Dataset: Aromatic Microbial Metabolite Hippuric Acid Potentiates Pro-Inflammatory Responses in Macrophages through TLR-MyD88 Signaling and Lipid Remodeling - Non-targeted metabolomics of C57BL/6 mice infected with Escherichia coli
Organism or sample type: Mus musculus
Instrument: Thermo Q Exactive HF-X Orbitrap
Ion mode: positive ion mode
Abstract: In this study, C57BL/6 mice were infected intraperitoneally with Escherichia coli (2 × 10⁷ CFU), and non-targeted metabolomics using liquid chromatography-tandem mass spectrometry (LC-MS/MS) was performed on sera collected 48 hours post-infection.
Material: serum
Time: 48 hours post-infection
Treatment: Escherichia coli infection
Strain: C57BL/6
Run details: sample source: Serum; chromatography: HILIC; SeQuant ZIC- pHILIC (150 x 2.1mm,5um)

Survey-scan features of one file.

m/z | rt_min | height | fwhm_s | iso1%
104.071 | 0.14 | 1.6e7 | 7 | -
212.096 | 0.38 | 3.5e7 | 23 | -
104.071 | 0.38 | 1.6e7 | 16 | -
135.102 | 0.38 | 1.1e7 | 18 | -
151.097 | 0.38 | 7.9e6 | 29 | -
171.113 | 0.38 | 7.6e6 | 32 | -
149.024 | 0.40 | 7.5e6 | 8 | -
135.102 | 0.54 | 1.0e7 | 9 | -
239.140 | 0.56 | 7.5e6 | 13 | -
135.102 | 0.63 | 1.1e7 | 7 | -
212.096 | 0.69 | 3.4e7 | 7 | -
149.024 | 0.69 | 7.2e6 | 7 | -
239.140 | 0.69 | 7.1e6 | 7 | -
212.096 | 0.81 | 3.8e7 | 5 | -
149.024 | 0.82 | 7.5e6 | 9 | -
212.096 | 0.94 | 3.5e7 | 9 | -
171.113 | 0.94 | 7.5e6 | 9 | -
135.102 | 1.00 | 9.7e6 | 10 | -
151.097 | 1.00 | 7.8e6 | 24 | -
212.096 | 1.02 | 3.6e7 | 5 | -
104.071 | 1.02 | 1.8e7 | 46 | -
212.096 | 1.17 | 3.7e7 | 11 | -
299.140 | 1.28 | 8.0e6 | 7 | 18
585.272 | 1.28 | 8.0e6 | 8 | 35
303.232 | 1.30 | 9.4e7 | 7 | 22
327.233 | 1.30 | 3.1e7 | 7 | 22
293.192 | 1.30 | 7.5e6 | 8 | 32
301.217 | 1.32 | 2.3e7 | 6 | 19
279.233 | 1.34 | 1.0e7 | 8 | 17
714.470 | 1.37 | 3.0e8 | 8 | 46
473.193 | 1.37 | 3.9e7 | 8 | 25
307.129 | 1.37 | 1.8e7 | 10 | 14
441.789 | 1.37 | 9.5e6 | 7 | 46
79.384 | 1.37 | 8.6e6 | 7 | -
529.256 | 1.37 | 8.5e6 | 6 | 31
300.199 | 1.41 | 2.7e7 | 12 | 36
107.049 | 1.41 | 1.2e7 | 16 | 7
376.260 | 1.43 | 4.5e7 | 12 | 20
393.287 | 1.43 | 3.4e7 | 11 | 21
338.342 | 1.43 | 1.8e7 | 17 | 21
226.181 | 1.43 | 1.6e7 | 17 | 12
149.024 | 1.43 | 1.3e7 | 27 | -
464.284 | 1.43 | 1.2e7 | 11 | 32
454.292 | 1.45 | 5.8e7 | 17 | 24
325.140 | 1.45 | 4.3e7 | 16 | 17
159.077 | 1.45 | 3.7e7 | 17 | 6
381.203 | 1.45 | 2.0e7 | 16 | 19
243.184 | 1.50 | 2.9e7 | 20 | 27
374.364 | 1.50 | 9.9e6 | 21 | -
316.213 | 1.52 | 3.0e7 | 19 | 17
212.096 | 1.58 | 1.9e7 | 4 | -
228.196 | 1.58 | 1.3e7 | 22 | 15
358.369 | 1.73 | 5.7e7 | 17 | 25
55.148 | 1.75 | 9.7e6 | 8 | -
568.341 | 1.77 | 6.2e7 | 18 | 31
533.327 | 1.77 | 4.6e7 | 18 | 28
480.279 | 1.77 | 3.7e7 | 18 | 26
462.268 | 1.77 | 3.1e7 | 17 | 25
498.289 | 1.77 | 1.6e7 | 17 | 28
516.300 | 1.77 | 1.4e7 | 16 | 26
426.359 | 1.77 | 1.2e7 | 19 | 32
526.294 | 1.77 | 7.3e6 | 18 | -
524.372 | 1.78 | 3.2e8 | 17 | 29
544.341 | 1.78 | 5.8e7 | 17 | -
302.197 | 1.78 | 2.4e7 | 13 | 15
58.263 | 1.78 | 8.2e6 | 8 | -
522.357 | 1.84 | 1.1e8 | 17 | 28
545.344 | 1.84 | 1.8e7 | 17 | -
400.343 | 1.84 | 1.5e7 | 16 | 25
510.357 | 1.84 | 8.1e6 | 16 | 26
496.341 | 1.86 | 6.1e8 | 13 | 26
520.341 | 1.86 | 3.5e8 | 15 | 29
55.148 | 1.86 | 1.6e7 | 12 | -
542.325 | 1.86 | 9.3e6 | 16 | 31
57.815 | 1.86 | 8.7e6 | 13 | -
58.262 | 1.88 | 7.5e6 | 11 | -
55.148 | 1.90 | 1.4e7 | 13 | -
57.815 | 1.90 | 8.3e6 | 16 | -
494.325 | 1.91 | 1.4e7 | 11 | 28
372.312 | 1.91 | 9.0e6 | 11 | 24
370.296 | 1.91 | 8.5e6 | 9 | 21
535.036 | 1.93 | 9.9e6 | 8 | 23
195.123 | 1.95 | 2.3e7 | 4 | 7
181.027 | 1.97 | 5.1e7 | 4 | -
212.096 | 1.97 | 4.2e7 | 9 | -
151.097 | 1.97 | 4.2e7 | 3 | 5
168.124 | 1.97 | 3.0e7 | 4 | 5
192.160 | 1.97 | 1.1e7 | 8 | 9
194.082 | 1.97 | 8.8e6 | 4 | 9
221.170 | 1.97 | 7.5e6 | 4 | -
104.071 | 1.99 | 2.2e7 | 3 | 6
111.054 | 1.99 | 1.7e7 | 4 | -
141.114 | 1.99 | 8.3e6 | 4 | 9
212.096 | 2.03 | 1.5e8 | 15 | 7
104.071 | 2.03 | 2.9e7 | 13 | 5
171.113 | 2.03 | 2.1e7 | 7 | 8
194.085 | 2.03 | 2.0e7 | 7 | 8
190.108 | 2.03 | 1.5e7 | 8 | 8
118.087 | 2.03 | 7.4e6 | 49 | -
181.027 | 2.12 | 1.7e7 | 38 | -
198.053 | 2.12 | 9.1e6 | 11 | -
149.024 | 2.53 | 8.4e6 | 41 | -
123.056 | 2.55 | 2.0e7 | 20 | -
221.170 | 2.57 | 8.6e6 | 26 | 27
151.097 | 2.62 | 1.2e7 | 18 | -
198.053 | 2.62 | 8.7e6 | 29 | -
123.056 | 2.64 | 5.5e7 | 11 | -
202.181 | 2.64 | 2.1e7 | 7 | -
135.102 | 2.64 | 7.6e6 | 44 | -
480.279 | 2.70 | 1.2e7 | 39 | 26
533.327 | 2.72 | 1.5e7 | 32 | 28
151.097 | 2.72 | 1.5e7 | 10 | 5
195.123 | 2.72 | 9.6e6 | 47 | 8
168.124 | 2.72 | 9.5e6 | 60 | 6
462.268 | 2.72 | 9.0e6 | 35 | 27
239.140 | 2.72 | 8.2e6 | 47 | 14
123.056 | 2.74 | 1.3e8 | 4 | 16
186.086 | 2.74 | 5.1e7 | 4 | 3
202.181 | 2.75 | 4.9e8 | 3 | 12
123.056 | 2.75 | 3.3e8 | 3 | 6
111.054 | 2.75 | 3.2e7 | 3 | -
266.152 | 2.75 | 2.9e7 | 4 | 11
127.039 | 2.75 | 1.0e7 | 3 | -
102.092 | 2.75 | 8.0e6 | 6 | -
251.103 | 2.75 | 7.1e6 | 3 | -
247.108 | 2.77 | 3.3e7 | 4 | 13
274.184 | 2.77 | 1.0e7 | 4 | 14
147.077 | 2.77 | 7.1e6 | 4 | -
144.066 | 2.79 | 9.6e6 | 4 | -
212.096 | 2.81 | 3.7e7 | 4 | -
127.051 | 2.81 | 2.2e7 | 6 | 4
134.060 | 2.81 | 1.6e7 | 7 | 8
151.097 | 2.88 | 8.9e6 | 10 | -
260.186 | 2.90 | 9.6e6 | 9 | 13
118.087 | 2.90 | 8.2e6 | 17 | -
212.096 | 2.92 | 4.3e7 | 7 | -
212.096 | 3.03 | 4.5e7 | 7 | -
104.071 | 3.09 | 1.2e7 | 24 | -
135.102 | 3.17 | 7.5e6 | 24 | -
202.181 | 3.20 | 2.0e7 | 17 | -
123.056 | 3.20 | 1.7e7 | 13 | -
151.097 | 3.20 | 8.9e6 | 20 | -
221.122 | 3.22 | 8.4e6 | 6 | -
118.087 | 3.24 | 9.1e6 | 11 | 5
104.071 | 3.31 | 1.6e7 | 20 | -
194.085 | 3.31 | 9.9e6 | 39 | -
113.035 | 3.31 | 7.7e6 | 13 | 4
220.119 | 3.33 | 1.1e8 | 16 | 10
212.096 | 3.33 | 6.7e7 | 21 | 7
123.056 | 3.65 | 1.1e7 | 13 | -
232.155 | 3.71 | 2.7e7 | 10 | 12
239.140 | 3.74 | 7.2e6 | 54 | -
132.066 | 3.78 | 8.2e6 | 8 | -
132.066 | 3.88 | 1.4e7 | 10 | 5
114.055 | 3.88 | 8.3e6 | 12 | 5
104.071 | 3.89 | 1.5e7 | 6 | -
194.085 | 3.91 | 7.0e6 | 12 | -
114.067 | 3.95 | 1.6e7 | 4 | -
212.096 | 3.97 | 5.7e7 | 20 | -
104.071 | 3.97 | 1.7e7 | 10 | -
268.105 | 3.97 | 8.1e6 | 18 | 10
151.097 | 4.02 | 8.6e6 | 39 | -
114.067 | 4.04 | 6.7e7 | 6 | -
212.096 | 4.12 | 5.5e7 | 7 | -
149.024 | 4.12 | 9.2e6 | 75 | -
194.085 | 4.12 | 7.6e6 | 12 | -
114.067 | 4.17 | 1.9e8 | 3 | -
135.102 | 4.17 | 7.7e6 | 49 | -
114.067 | 4.19 | 2.1e8 | 8 | -
141.066 | 4.23 | 9.2e6 | 22 | 7
104.071 | 4.25 | 1.6e7 | 7 | -
114.067 | 4.27 | 2.4e8 | 11 | 4
115.070 | 4.29 | 1.1e7 | 11 | 2
151.097 | 4.29 | 8.5e6 | 12 | -
212.096 | 4.31 | 5.2e7 | 17 | -
210.115 | 4.40 | 7.5e6 | 17 | 5
137.081 | 4.44 | 1.1e7 | 7 | -
194.085 | 4.47 | 7.7e6 | 17 | -
171.113 | 4.47 | 7.6e6 | 17 | -
104.071 | 4.51 | 1.9e7 | 13 | -
137.081 | 4.55 | 1.7e7 | 9 | 5
149.024 | 4.57 | 8.4e6 | 19 | -
218.139 | 4.60 | 1.4e7 | 12 | -
151.097 | 4.60 | 8.4e6 | 15 | -
61.040 | 4.60 | 7.6e6 | 6 | -
104.071 | 4.64 | 1.8e7 | 9 | 5
121.072 | 4.68 | 7.6e6 | 3 | -
61.040 | 4.70 | 7.5e7 | 3 | -
130.050 | 4.70 | 8.2e6 | 15 | 4
149.024 | 4.70 | 8.0e6 | 17 | -
171.113 | 4.70 | 7.4e6 | 9 | -
135.102 | 4.70 | 7.0e6 | 13 | -
218.139 | 4.72 | 1.7e7 | 10 | -
104.071 | 4.72 | 1.7e7 | 8 | -
151.097 | 4.72 | 8.6e6 | 9 | -
229.155 | 4.72 | 7.7e6 | 7 | -
61.040 | 4.74 | 1.2e8 | 3 | 2
61.040 | 4.77 | 1.5e8 | 4 | 1
61.040 | 4.79 | 1.6e8 | 4 | 1
61.040 | 4.81 | 2.0e8 | 4 | 0
218.139 | 4.83 | 1.5e7 | 10 | 11
85.132 | 4.83 | 1.2e7 | 4 | -
229.155 | 4.85 | 7.8e6 | 28 | 12
121.072 | 4.87 | 1.1e8 | 4 | 3
61.040 | 4.90 | 2.4e8 | 7 | 1
85.132 | 4.92 | 3.1e7 | 9 | -
121.072 | 4.94 | 1.3e8 | 10 | 2
61.040 | 4.96 | 2.4e8 | 3 | 1
121.072 | 4.96 | 1.1e8 | 6 | -
166.087 | 4.96 | 1.2e7 | 4 | -
102.067 | 4.96 | 1.1e7 | 16 | 3
61.040 | 5.00 | 2.4e8 | 6 | 1
85.132 | 5.02 | 3.9e7 | 7 | -
120.081 | 5.02 | 1.1e7 | 6 | 3
61.040 | 5.04 | 2.4e8 | 6 | 0
102.067 | 5.04 | 8.8e6 | 13 | -
85.132 | 5.05 | 4.3e7 | 4 | -
61.040 | 5.09 | 1.9e8 | 6 | 0
121.072 | 5.09 | 1.0e8 | 11 | -
85.132 | 5.09 | 5.2e7 | 7 | -
120.081 | 5.09 | 2.7e7 | 4 | -
166.087 | 5.11 | 7.8e7 | 6 | 13
212.096 | 5.11 | 2.6e7 | 24 | -
120.081 | 5.13 | 3.4e7 | 4 | -
85.132 | 5.15 | 6.2e7 | 8 | -
76.076 | 5.19 | 7.4e6 | 9 | -
120.081 | 5.20 | 9.8e7 | 6 | -
85.132 | 5.20 | 8.2e7 | 6 | 2
151.097 | 5.22 | 1.1e7 | 30 | -
129.105 | 5.26 | 1.6e7 | 7 | -
114.067 | 5.26 | 1.5e7 | 10 | -
85.132 | 5.28 | 9.3e7 | 6 | -
120.081 | 5.30 | 1.5e8 | 4 | 0
212.096 | 5.30 | 5.9e7 | 11 | -
176.114 | 5.30 | 4.8e7 | 8 | -
195.123 | 5.30 | 7.2e6 | 66 | -
103.055 | 5.32 | 1.3e7 | 11 | -
171.113 | 5.35 | 8.4e6 | 15 | -
120.081 | 5.39 | 1.5e8 | 6 | 9
85.132 | 5.39 | 1.1e8 | 6 | 3
176.114 | 5.41 | 5.8e7 | 9 | -
166.087 | 5.43 | 3.6e8 | 18 | 11
120.081 | 5.43 | 1.6e8 | 10 | -
85.132 | 5.43 | 1.2e8 | 6 | -
212.096 | 5.43 | 6.4e7 | 9 | -
167.090 | 5.43 | 3.7e7 | 20 | 4
129.105 | 5.43 | 2.1e7 | 15 | -
104.071 | 5.43 | 1.6e7 | 10 | -
76.076 | 5.43 | 1.1e7 | 17 | 3
171.113 | 5.43 | 9.2e6 | 9 | -
61.040 | 5.45 | 8.7e7 | 10 | -
194.085 | 5.45 | 9.0e6 | 18 | -
130.050 | 5.47 | 7.1e6 | 45 | 6
120.081 | 5.48 | 1.3e8 | 5 | -
85.132 | 5.48 | 9.7e7 | 5 | -
61.040 | 5.48 | 7.3e7 | 5 | -
85.132 | 5.54 | 9.0e7 | 10 | -
61.040 | 5.54 | 7.9e7 | 5 | -
118.087 | 5.54 | 4.0e7 | 6 | -
204.124 | 5.54 | 1.9e7 | 5 | -
135.102 | 5.56 | 7.2e6 | 14 | -
104.071 | 5.58 | 2.0e7 | 16 | -
112.051 | 5.58 | 1.6e7 | 7 | -
120.081 | 5.60 | 7.6e7 | 7 | -
61.040 | 5.62 | 8.1e7 | 12 | -
121.072 | 5.62 | 1.8e7 | 10 | -
112.051 | 5.62 | 1.7e7 | 8 | -
171.113 | 5.62 | 9.6e6 | 9 | -
149.024 | 5.62 | 8.9e6 | 33 | -
118.087 | 5.64 | 1.4e8 | 6 | -
120.081 | 5.64 | 7.6e7 | 10 | -
204.124 | 5.65 | 8.6e7 | 6 | -
112.051 | 5.69 | 2.1e7 | 11 | -
151.097 | 5.71 | 8.9e6 | 3 | -
132.102 | 5.71 | 7.2e6 | 5 | -
118.087 | 5.73 | 3.0e8 | 3 | 7
171.113 | 5.75 | 9.8e6 | 7 | -
149.024 | 5.75 | 8.4e6 | 6 | -
61.040 | 5.77 | 7.0e7 | 11 | -
121.072 | 5.77 | 1.4e7 | 8 | -
120.081 | 5.79 | 2.8e7 | 11 | -
151.097 | 5.79 | 8.8e6 | 10 | -
112.051 | 5.80 | 1.5e7 | 8 | -
118.087 | 5.82 | 9.6e8 | 7 | -
104.071 | 5.82 | 2.3e7 | 9 | -
135.102 | 5.86 | 7.1e6 | 63 | -
132.102 | 5.90 | 1.1e8 | 6 | -
204.124 | 5.92 | 5.2e8 | 10 | -
212.096 | 5.92 | 6.9e7 | 23 | -
86.097 | 5.95 | 2.5e7 | 4 | -
118.084 | 5.95 | 1.1e7 | 7 | 7
151.097 | 5.95 | 7.9e6 | 22 | -
119.090 | 5.97 | 8.1e7 | 8 | 7
85.132 | 5.97 | 1.6e7 | 6 | -
85.029 | 5.97 | 1.1e7 | 7 | 5
189.088 | 5.97 | 7.0e6 | 48 | 10
132.102 | 5.99 | 2.2e8 | 3 | -
212.096 | 5.99 | 9.5e7 | 4 | -
118.087 | 6.01 | 1.5e9 | 13 | 5
204.124 | 6.01 | 7.7e8 | 7 | -
86.097 | 6.03 | 3.7e7 | 6 | -
85.133 | 6.03 | 1.3e7 | 7 | -
139.120 | 6.05 | 3.9e7 | 9 | -
205.127 | 6.07 | 8.3e7 | 20 | 4
85.029 | 6.07 | 1.2e7 | 11 | -
51.030 | 6.07 | 8.0e6 | 13 | -
204.118 | 6.09 | 7.7e6 | 11 | -
118.087 | 6.10 | 1.2e9 | 6 | -
132.102 | 6.12 | 3.1e8 | 15 | 7
86.097 | 6.12 | 4.5e7 | 10 | -
104.071 | 6.12 | 2.8e7 | 12 | -
85.132 | 6.12 | 1.2e7 | 10 | -
171.113 | 6.12 | 1.2e7 | 21 | -
212.096 | 6.14 | 1.4e8 | 9 | -
139.119 | 6.14 | 4.7e7 | 11 | -
118.089 | 6.14 | 1.1e7 | 6 | -
92.111 | 6.14 | 7.3e6 | 16 | -
118.087 | 6.20 | 1.1e9 | 10 | -
194.085 | 6.22 | 1.4e7 | 22 | -
171.113 | 6.27 | 1.3e7 | 9 | 10
61.040 | 6.27 | 9.8e6 | 5 | -
139.120 | 6.31 | 5.0e7 | 5 | -
141.114 | 6.31 | 7.1e6 | 32 | -
118.087 | 6.33 | 3.0e8 | 12 | -
104.071 | 6.33 | 3.4e7 | 14 | -
92.111 | 6.33 | 1.3e7 | 8 | -
194.085 | 6.35 | 1.7e7 | 8 | -
86.097 | 6.37 | 6.1e7 | 15 | 6
171.113 | 6.37 | 1.5e7 | 10 | -
132.102 | 6.40 | 2.9e8 | 16 | -
139.119 | 6.40 | 6.4e7 | 8 | -
212.096 | 6.42 | 1.8e8 | 18 | -
150.059 | 6.44 | 4.3e7 | 5 | -
139.120 | 6.48 | 6.1e7 | 9 | -
248.150 | 6.50 | 3.9e7 | 16 | 11
194.085 | 6.50 | 1.7e7 | 17 | -
149.024 | 6.50 | 8.6e6 | 107 | -
104.071 | 6.52 | 3.7e7 | 14 | -
133.106 | 6.54 | 1.2e7 | 5 | -
150.059 | 6.56 | 1.5e8 | 5 | -
133.032 | 6.59 | 2.8e7 | 8 | -
118.087 | 6.61 | 6.7e7 | 6 | -
133.032 | 6.65 | 3.1e7 | 3 | -
104.053 | 6.65 | 8.7e6 | 16 | -
150.059 | 6.67 | 2.0e8 | 10 | 6
212.096 | 6.67 | 1.9e8 | 19 | -
104.071 | 6.67 | 5.6e7 | 5 | -
171.113 | 6.67 | 1.5e7 | 20 | -
138.049 | 6.67 | 8.7e6 | 17 | -
156.073 | 6.69 | 6.6e7 | 14 | 0
133.032 | 6.69 | 3.2e7 | 8 | 5
138.055 | 6.69 | 1.4e7 | 15 | 7
194.085 | 6.74 | 1.6e7 | 12 | -
104.071 | 6.76 | 1.1e8 | 7 | 3
112.051 | 6.76 | 9.9e6 | 5 | -
150.059 | 6.78 | 1.5e8 | 3 | -
61.040 | 6.78 | 9.3e6 | 18 | -
132.102 | 6.80 | 1.5e7 | 5 | -
205.098 | 6.80 | 1.2e7 | 5 | -
188.071 | 6.80 | 8.8e6 | 5 | -
104.071 | 6.84 | 1.9e8 | 7 | 5
112.051 | 6.86 | 4.8e7 | 5 | 5
132.102 | 6.86 | 1.2e7 | 6 | -
190.108 | 6.88 | 8.3e6 | 18 | 9
104.071 | 6.89 | 2.2e8 | 6 | 0
112.051 | 6.89 | 5.6e7 | 6 | 4
204.124 | 6.89 | 1.7e7 | 12 | -
105.074 | 6.91 | 1.0e7 | 9 | 2
244.093 | 6.93 | 4.3e7 | 14 | 9
188.071 | 7.01 | 1.3e8 | 9 | 14
205.098 | 7.03 | 1.7e8 | 17 | 12
118.087 | 7.03 | 4.7e7 | 18 | -
146.060 | 7.04 | 9.3e6 | 12 | 9
295.129 | 7.08 | 9.8e6 | 8 | 15
118.087 | 7.10 | 1.0e8 | 7 | -
194.085 | 7.10 | 1.3e7 | 4 | -
72.081 | 7.16 | 1.5e7 | 6 | -
133.061 | 7.17 | 1.7e7 | 8 | -
72.081 | 7.19 | 1.8e7 | 7 | -
116.071 | 7.21 | 2.7e7 | 3 | -
212.096 | 7.23 | 2.0e8 | 36 | -
124.100 | 7.23 | 2.8e7 | 8 | -
130.087 | 7.23 | 1.4e7 | 11 | 6
118.087 | 7.25 | 3.3e8 | 6 | 0
116.071 | 7.25 | 9.3e7 | 3 | -
133.061 | 7.27 | 4.4e7 | 6 | -
72.081 | 7.27 | 2.9e7 | 9 | 4
115.051 | 7.27 | 1.9e7 | 8 | -
119.090 | 7.27 | 1.8e7 | 10 | 3
124.100 | 7.29 | 3.2e7 | 9 | -
194.085 | 7.29 | 1.4e7 | 11 | -
118.087 | 7.31 | 3.2e8 | 9 | 0
116.071 | 7.32 | 4.7e8 | 4 | -
122.085 | 7.32 | 1.3e8 | 7 | -
115.051 | 7.36 | 6.2e7 | 7 | 3
90.055 | 7.36 | 1.5e7 | 6 | 3
204.124 | 7.36 | 8.1e6 | 4 | -
134.065 | 7.36 | 7.0e6 | 8 | 14
116.071 | 7.44 | 9.0e8 | 4 | 0
122.085 | 7.44 | 1.7e8 | 6 | -
